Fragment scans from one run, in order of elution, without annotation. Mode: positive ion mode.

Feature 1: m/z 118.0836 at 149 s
86.009(11%)
118.082(100%)

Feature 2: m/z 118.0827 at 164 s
104.934(5%)
114.041(14%)
118.082(100%)

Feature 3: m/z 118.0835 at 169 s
76.929(5%)
108.910(4%)
115.504(12%)
118.083(100%)

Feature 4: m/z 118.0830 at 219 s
85.984(10%)
107.017(21%)
118.084(100%)

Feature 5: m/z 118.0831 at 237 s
118.084(100%)

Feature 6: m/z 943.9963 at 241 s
80.944(11%)
96.913(8%)
374.961(6%)
397.965(7%)
418.787(7%)
431.962(14%)
480.805(6%)
492.830(10%)
526.785(9%)
560.750(9%)
576.841(8%)
581.735(10%)
594.691(11%)
644.803(8%)
690.741(7%)
707.704(8%)
739.943(7%)
767.785(13%)
786.308(7%)
787.987(11%)
799.207(7%)
820.998(10%)
841.794(8%)
879.892(8%)
894.656(7%)
912.500(9%)
925.532(11%)
943.991(100%)

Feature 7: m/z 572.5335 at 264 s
98.971(9%)
107.077(12%)
167.021(12%)
291.131(12%)
336.931(8%)
338.065(13%)
350.900(8%)
384.778(8%)
395.974(10%)
398.138(10%)
398.813(10%)
415.895(12%)
431.950(11%)
452.520(10%)
498.952(10%)
504.933(17%)
511.935(10%)
526.458(15%)
526.504(100%)
526.772(13%)
527.003(20%)
528.349(12%)
528.996(11%)
543.485(12%)
545.932(10%)
548.511(16%)
565.966(10%)
570.313(12%)

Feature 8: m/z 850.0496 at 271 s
133.990(12%)
221.119(10%)
300.904(11%)
312.832(9%)
356.814(18%)
372.786(10%)
386.004(15%)
388.856(9%)
460.984(8%)
474.878(12%)
531.889(15%)
596.846(9%)
602.782(13%)
635.962(9%)
654.709(8%)
664.869(12%)
668.752(10%)
671.802(12%)
684.151(10%)
685.290(15%)
694.770(13%)
715.329(9%)
731.276(9%)
735.153(9%)
808.004(100%)
809.000(29%)
813.794(9%)
850.062(32%)

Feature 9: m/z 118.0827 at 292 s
118.084(100%)
118.120(12%)

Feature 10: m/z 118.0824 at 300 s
100.030(12%)
118.083(100%)

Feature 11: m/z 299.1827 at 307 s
133.089(21%)
174.097(5%)
193.000(5%)
222.942(10%)
228.012(11%)
245.109(7%)
248.923(7%)
267.984(13%)
283.174(9%)
299.182(100%)

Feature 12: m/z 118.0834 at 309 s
116.031(15%)
118.083(100%)

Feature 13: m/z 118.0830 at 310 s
106.023(11%)
114.020(14%)
118.083(100%)

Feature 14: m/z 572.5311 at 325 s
121.066(11%)
150.093(12%)
175.986(8%)
281.101(8%)
287.914(8%)
317.933(11%)
364.020(6%)
375.073(10%)
400.819(7%)
401.480(10%)
404.893(10%)
429.041(8%)
433.944(18%)
449.271(13%)
476.167(9%)
482.442(12%)
498.928(14%)
526.505(100%)
527.020(32%)
527.784(21%)
528.792(7%)
530.368(11%)
531.416(8%)
535.505(16%)
544.513(15%)
552.030(7%)
565.966(12%)
569.302(7%)

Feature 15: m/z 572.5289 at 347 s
136.010(14%)
159.006(8%)
177.016(11%)
213.110(9%)
266.901(12%)
271.984(16%)
314.976(19%)
335.873(13%)
347.884(14%)
367.010(8%)
392.817(8%)
396.954(7%)
421.903(10%)
450.888(10%)
472.852(11%)
478.965(9%)
481.171(12%)
486.101(8%)
495.347(10%)
505.816(8%)
526.503(100%)
527.014(19%)
527.121(14%)
528.004(8%)
561.333(8%)
565.966(8%)
570.319(9%)
570.426(8%)

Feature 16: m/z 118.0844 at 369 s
97.988(11%)
98.510(10%)
118.084(100%)

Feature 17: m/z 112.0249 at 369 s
84.015(29%)
93.016(68%)
94.861(5%)
95.007(8%)
108.025(12%)
112.026(100%)

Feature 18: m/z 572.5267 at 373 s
89.054(10%)
112.994(11%)
119.046(8%)
130.999(7%)
135.076(12%)
178.059(9%)
275.169(8%)
295.931(7%)
336.947(5%)
389.922(6%)
394.904(6%)
395.479(8%)
404.747(9%)
438.897(8%)
445.111(10%)
469.841(9%)
471.717(6%)
499.989(8%)
508.016(7%)
515.876(6%)
517.901(8%)
522.588(9%)
526.503(100%)
527.000(15%)
536.985(7%)
543.491(8%)
559.352(15%)
559.424(10%)

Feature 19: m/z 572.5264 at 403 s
167.022(10%)
202.985(10%)
224.971(10%)
246.905(12%)
247.929(15%)
266.983(8%)
277.212(18%)
350.184(9%)
351.001(9%)
411.024(10%)
417.097(10%)
434.785(8%)
442.489(11%)
442.863(9%)
447.253(15%)
452.965(10%)
480.138(10%)
485.121(8%)
496.996(9%)
499.013(11%)
526.504(100%)
527.001(11%)
527.701(13%)
545.958(9%)
546.837(9%)
547.912(9%)
559.382(11%)
570.341(10%)

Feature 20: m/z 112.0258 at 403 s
84.015(19%)
88.019(5%)
88.945(10%)
88.997(12%)
90.000(11%)
90.943(15%)
93.015(100%)
97.017(20%)
98.001(15%)
99.016(25%)
107.008(15%)
112.025(93%)

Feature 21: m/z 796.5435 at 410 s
89.056(9%)
149.092(6%)
175.088(6%)
177.102(7%)
185.041(5%)
233.191(6%)
277.100(6%)
287.162(7%)
323.182(5%)
334.183(7%)
341.195(5%)
421.227(5%)
465.260(7%)
499.338(5%)
509.285(7%)
517.814(5%)
518.295(6%)
546.906(6%)
586.420(8%)
628.367(6%)
668.429(5%)
675.363(7%)
687.807(7%)
753.648(5%)
779.511(22%)
780.516(25%)
788.343(7%)
796.541(100%)

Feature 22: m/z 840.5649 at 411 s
89.056(21%)
131.068(8%)
133.085(8%)
162.005(7%)
177.111(9%)
179.116(5%)
199.094(4%)
233.200(5%)
368.864(4%)
412.857(5%)
452.936(6%)
453.323(7%)
509.273(4%)
542.414(5%)
563.775(5%)
568.236(5%)
618.089(5%)
674.454(7%)
682.261(6%)
685.830(5%)
716.772(5%)
717.471(7%)
798.984(7%)
823.531(12%)
824.551(8%)
825.573(5%)
838.085(4%)
840.569(100%)

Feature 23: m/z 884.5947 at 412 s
87.040(30%)
89.051(15%)
130.046(14%)
131.067(25%)
133.083(36%)
136.080(12%)
167.047(13%)
177.111(49%)
185.051(10%)
221.149(19%)
259.182(10%)
260.199(10%)
271.139(9%)
333.185(11%)
370.852(12%)
490.787(11%)
573.379(17%)
626.784(11%)
673.080(12%)
679.029(10%)
704.277(17%)
719.479(17%)
728.881(13%)
776.727(12%)
862.302(10%)
867.562(24%)
868.568(12%)
884.596(100%)

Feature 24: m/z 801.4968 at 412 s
86.055(6%)
136.917(8%)
175.093(6%)
221.141(6%)
309.200(8%)
336.943(6%)
380.033(9%)
394.943(6%)
435.508(10%)
465.235(9%)
471.355(8%)
515.371(6%)
545.893(7%)
551.298(6%)
567.287(6%)
587.874(8%)
602.889(6%)
603.327(7%)
624.367(6%)
644.540(8%)
651.449(8%)
726.740(6%)
754.999(6%)
797.526(12%)
797.557(13%)
798.160(10%)
798.555(11%)
801.491(100%)

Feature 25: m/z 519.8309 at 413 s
89.057(100%)
133.084(82%)
147.082(17%)
166.085(36%)
166.942(18%)
175.095(36%)
177.107(44%)
191.109(28%)
199.125(46%)
221.140(31%)
232.127(47%)
243.157(27%)
250.986(18%)
259.207(20%)
261.133(28%)
276.158(28%)
298.168(43%)
326.202(26%)
348.720(27%)
370.240(26%)
397.243(19%)
481.258(24%)
507.505(25%)
511.335(26%)
511.815(32%)
512.324(23%)
516.487(18%)
519.833(22%)

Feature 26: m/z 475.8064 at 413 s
89.053(90%)
99.041(26%)
107.027(35%)
133.082(56%)
144.061(38%)
155.099(54%)
177.110(100%)
188.103(33%)
196.145(32%)
199.095(25%)
199.120(37%)
212.142(25%)
238.150(38%)
254.146(39%)
303.215(34%)
304.193(58%)
304.693(27%)
315.730(30%)
326.682(32%)
326.705(54%)
327.000(29%)
327.206(48%)
337.724(28%)
371.220(27%)
402.425(29%)
437.237(30%)
465.816(36%)
467.294(74%)

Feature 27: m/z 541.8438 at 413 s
89.054(38%)
133.084(84%)
144.075(31%)
147.077(34%)
177.112(57%)
210.112(36%)
221.136(65%)
232.133(51%)
235.129(23%)
243.150(35%)
265.162(35%)
276.156(41%)
283.175(27%)
304.189(29%)
305.163(26%)
337.231(25%)
348.220(36%)
437.230(34%)
476.316(22%)
498.492(30%)
507.492(100%)
525.290(37%)
530.854(43%)
533.327(36%)
533.836(52%)
534.331(26%)
540.273(23%)
541.844(30%)

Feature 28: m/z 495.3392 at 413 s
107.048(9%)
133.081(9%)
134.075(8%)
177.117(14%)
178.112(12%)
188.104(8%)
243.150(20%)
253.147(8%)
254.145(31%)
265.160(30%)
279.705(10%)
307.978(8%)
314.950(9%)
326.208(12%)
327.206(8%)
343.190(10%)
345.741(11%)
370.742(9%)
378.728(10%)
393.214(16%)
415.255(7%)
437.232(8%)
451.008(10%)
473.268(8%)
478.343(7%)
489.288(9%)
489.314(9%)
493.317(100%)

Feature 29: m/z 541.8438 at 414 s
88.045(16%)
89.057(20%)
133.085(100%)
166.089(37%)
177.113(83%)
188.103(46%)
199.123(22%)
210.119(23%)
221.139(46%)
232.128(26%)
243.154(31%)
254.141(45%)
259.204(17%)
276.157(49%)
283.181(19%)
298.177(24%)
315.219(30%)
348.220(28%)
477.287(18%)
481.268(22%)
498.488(60%)
507.503(25%)
520.327(22%)
522.338(21%)
525.288(21%)
533.837(19%)
534.833(16%)
539.283(15%)

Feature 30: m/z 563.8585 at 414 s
89.057(100%)
133.082(67%)
173.090(20%)
177.109(60%)
188.103(25%)
191.107(35%)
199.099(25%)
210.117(40%)
221.137(52%)
254.141(57%)
259.205(20%)
295.691(56%)
320.186(20%)
323.726(26%)
328.159(20%)
349.184(28%)
393.232(19%)
437.224(21%)
476.303(24%)
481.257(56%)
525.279(29%)
526.289(22%)
552.871(32%)
555.348(23%)
555.851(21%)
556.355(30%)
561.385(24%)
563.860(77%)

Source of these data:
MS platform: maXis 4G
Run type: blank
Project: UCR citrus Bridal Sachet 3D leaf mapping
